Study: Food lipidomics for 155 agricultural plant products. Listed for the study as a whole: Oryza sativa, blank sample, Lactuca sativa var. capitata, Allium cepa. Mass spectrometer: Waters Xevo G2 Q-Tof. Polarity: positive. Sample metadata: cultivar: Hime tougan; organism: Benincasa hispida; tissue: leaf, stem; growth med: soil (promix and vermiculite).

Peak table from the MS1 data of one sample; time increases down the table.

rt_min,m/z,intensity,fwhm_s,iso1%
5.38,858.6278,9.5e2,9,-
5.38,915.5145,7.1e2,11,-
5.38,460.3686,5.5e2,9,-
5.38,916.5342,3.9e2,16,-
5.42,760.5975,1.2e3,13,-
5.42,598.4674,4.1e2,16,-
5.45,391.2827,1.5e3,24,-
5.45,785.5951,1.0e3,28,-
5.45,809.6855,1.0e3,6,-
5.45,149.0206,8.6e2,12,-
5.45,688.4965,8.4e2,20,-
5.45,691.5088,8.0e2,10,-
5.45,427.3792,6.8e2,12,-
5.45,762.5936,5.3e2,24,-
5.45,710.4592,5.3e2,14,-
5.45,155.1140,5.0e2,29,-
5.45,183.1455,4.5e2,10,-
5.48,780.5550,1.7e3,20,61
5.48,767.6469,1.7e3,7,-
5.48,170.1278,9.8e2,15,-
5.48,597.4295,7.7e2,14,-
5.48,598.4354,5.6e2,14,-
5.51,891.5366,1.2e3,14,-
5.51,111.0917,8.3e2,14,-
5.51,712.4942,8.1e2,14,-
5.51,778.5513,7.6e2,18,-
5.51,880.6943,7.6e2,6,-
5.51,613.4944,4.3e2,17,-
5.51,129.1010,4.1e2,12,-
5.51,567.4157,3.9e2,20,-
5.54,1002.7507,1.7e3,8,-
5.54,680.6167,9.6e2,14,-
5.54,761.5877,8.6e2,17,-
5.54,976.7087,5.5e2,14,-
5.54,555.4556,4.8e2,14,-
5.54,666.5940,4.8e2,12,-
5.58,1025.7722,6.3e2,15,-
5.58,570.4529,4.0e2,12,-
5.61,843.5917,3.7e2,21,-
5.65,604.5371,1.7e3,8,-
5.65,463.4850,1.3e3,8,-
5.65,830.6941,1.2e3,10,-
5.65,859.6395,9.6e2,9,-
5.65,952.7510,7.2e2,14,-
5.65,689.4974,5.8e2,22,-
5.65,884.6349,4.5e2,11,-
5.68,147.9269,8.7e2,27,-
5.68,568.4227,8.6e2,9,-
5.68,874.6519,8.4e2,12,-
5.68,841.6948,6.9e2,10,-
5.68,1192.8534,6.4e2,8,-
5.68,712.4715,5.5e2,10,-
5.68,665.6077,4.4e2,15,-
5.68,567.4272,3.7e2,20,-
5.71,995.7799,1.6e3,7,-
5.71,844.6699,1.2e3,11,-
5.71,705.6201,1.0e3,7,-
5.71,885.5628,9.2e2,7,-
5.71,845.6482,6.3e2,14,-
5.71,207.1521,5.2e2,13,-
5.73,1003.7683,1.4e3,7,-
5.73,540.5360,1.2e3,8,-
5.73,952.7277,8.5e2,7,65
5.73,555.4461,7.2e2,7,-
5.73,1004.7961,5.6e2,13,-
5.76,1070.8057,1.6e3,7,-
5.76,787.6056,1.4e3,14,-
5.76,171.1473,6.2e2,7,-
5.76,812.6145,4.8e2,7,-
5.78,781.5505,1.1e3,26,-
5.78,785.5833,9.6e2,9,-
5.78,977.7458,9.4e2,6,-
5.78,1028.7893,4.1e2,11,-
5.79,664.5802,1.5e3,6,56
5.79,757.5538,1.1e3,9,-
5.79,783.5690,8.9e2,18,-
5.79,848.6218,5.5e2,3,-
5.79,573.4825,4.5e2,22,-
5.81,128.1058,5.7e2,30,-
5.81,779.5418,5.4e2,22,-
5.81,842.5774,5.1e2,11,-
5.81,575.4974,4.6e2,38,-
5.83,149.9299,8.5e2,54,-
5.83,903.5623,6.4e2,6,-
5.83,539.4965,5.7e2,10,-
5.83,875.6965,5.6e2,15,-
5.83,687.6255,3.4e2,14,-
5.86,1027.7828,8.7e2,8,-
5.86,1056.8043,6.0e2,9,-
5.89,188.9557,9.6e2,18,-
5.89,706.6283,9.3e2,7,-
5.89,654.6226,8.5e2,8,-
5.89,114.0904,5.3e2,38,-
5.89,199.1686,3.6e2,14,-
5.89,156.1373,3.3e2,18,-
5.91,954.7493,7.4e2,12,-
5.91,845.5995,5.2e2,10,-
5.91,129.0999,5.0e2,7,-
5.94,540.5208,1.7e3,5,-
5.94,688.4914,1.6e3,23,-
5.94,554.4370,1.2e3,14,-
5.94,536.4320,1.1e3,15,-
5.94,190.9567,8.7e2,37,-
5.94,860.7136,6.2e2,9,-
5.94,183.1472,5.2e2,28,-
5.94,898.7611,4.6e2,13,-
5.98,861.6628,1.7e3,9,-
5.98,425.2949,1.4e3,6,-
5.98,889.5245,7.8e2,9,-
5.98,523.5073,6.2e2,9,-
5.98,892.5275,6.1e2,10,-
5.98,885.5380,6.0e2,18,-
5.98,111.0921,5.3e2,40,-
5.98,801.6342,4.7e2,16,-
5.98,338.3414,4.0e2,20,-
5.98,858.6101,3.4e2,16,-
6.01,391.2806,1.5e3,20,-
6.01,149.0223,9.1e2,11,-
6.01,611.4790,8.4e2,13,-
6.03,1072.8024,1.7e3,13,-
6.03,979.7620,1.6e3,5,60
6.03,656.5714,1.0e3,14,-
6.03,907.5172,6.7e2,60,69
6.03,819.6569,5.0e2,14,-
6.03,167.0353,4.3e2,11,-
6.03,151.1209,3.9e2,27,-
6.06,756.5508,1.6e3,56,-
6.06,1029.7933,1.4e3,16,-
6.06,796.6632,1.2e3,13,-
6.06,899.7302,9.4e2,17,-
6.06,788.5968,8.1e2,9,-
6.06,898.7289,7.6e2,12,-
6.06,896.6794,3.3e2,19,-
6.09,597.4659,1.2e3,11,-
6.09,713.4966,8.4e2,6,-
6.09,715.5054,4.7e2,38,-
6.13,1458.9320,1.2e3,10,92
6.13,710.4659,7.6e2,26,-
6.13,786.6531,5.7e2,10,-
6.13,203.1785,4.3e2,12,-
6.15,690.5029,1.1e3,64,-
6.15,815.6454,5.9e2,19,-
6.19,871.3592,1.6e3,18,-
6.19,842.5665,4.1e2,29,-
6.19,839.6744,3.9e2,20,-
6.19,781.5799,3.8e2,22,-
6.22,712.4917,1.0e3,37,-
6.22,786.5840,1.0e3,10,-
6.22,784.5648,8.6e2,17,-
6.22,979.7923,5.2e2,12,-
6.22,691.4943,3.4e2,13,-
6.26,688.4897,1.8e3,13,-
6.26,908.5128,6.8e2,13,74
6.26,155.1146,3.1e2,18,-
6.29,767.6480,1.1e3,10,-
6.29,979.7455,1.1e3,10,-
6.29,190.9577,5.2e2,14,-
6.29,865.6707,3.6e2,7,-
6.29,915.5543,3.2e2,14,-
6.32,778.5342,7.4e2,11,-
6.32,873.4280,5.5e2,10,-
6.32,863.6617,5.0e2,8,-
6.32,269.2254,3.6e2,10,-
6.35,149.9302,1.6e3,13,-
6.35,715.4875,5.2e2,14,-
6.35,885.7265,5.0e2,12,-
6.35,425.7976,3.7e2,14,-
6.37,689.4934,9.7e2,7,-
6.37,650.6253,7.4e2,9,-
6.37,128.1058,6.8e2,15,-
6.37,716.5220,6.7e2,29,-
6.37,734.6668,6.3e2,5,-
6.37,1051.6895,5.9e2,6,-
6.37,567.5334,5.7e2,7,-
6.37,151.1248,4.0e2,22,-
6.39,1075.8184,1.2e3,10,-
6.39,1463.9804,5.4e2,11,-
6.39,823.6512,4.2e2,9,-
6.39,737.4893,3.8e2,5,-
6.39,427.3700,3.5e2,8,-
6.41,759.5590,1.2e3,12,-
6.41,749.6192,1.2e3,13,32
6.41,1075.8377,9.2e2,7,-
6.41,682.6582,8.4e2,13,-
6.41,1443.9562,4.9e2,6,-
6.41,900.6571,4.4e2,21,-
6.41,139.1239,4.3e2,15,-
6.43,833.2367,1.1e3,6,-
6.43,757.5583,8.0e2,12,-
6.43,129.0997,5.6e2,4,-
6.43,1059.8157,4.9e2,10,-
6.43,1465.9105,3.4e2,8,-
6.43,898.6554,3.3e2,10,-
6.44,1098.8648,6.7e2,5,-
6.44,781.6247,6.1e2,9,-
6.44,1061.7620,5.8e2,5,-
6.44,788.6135,5.4e2,9,-
6.44,190.9528,4.2e2,8,-
6.46,1027.8190,7.1e2,5,-
6.46,128.1101,6.5e2,6,-
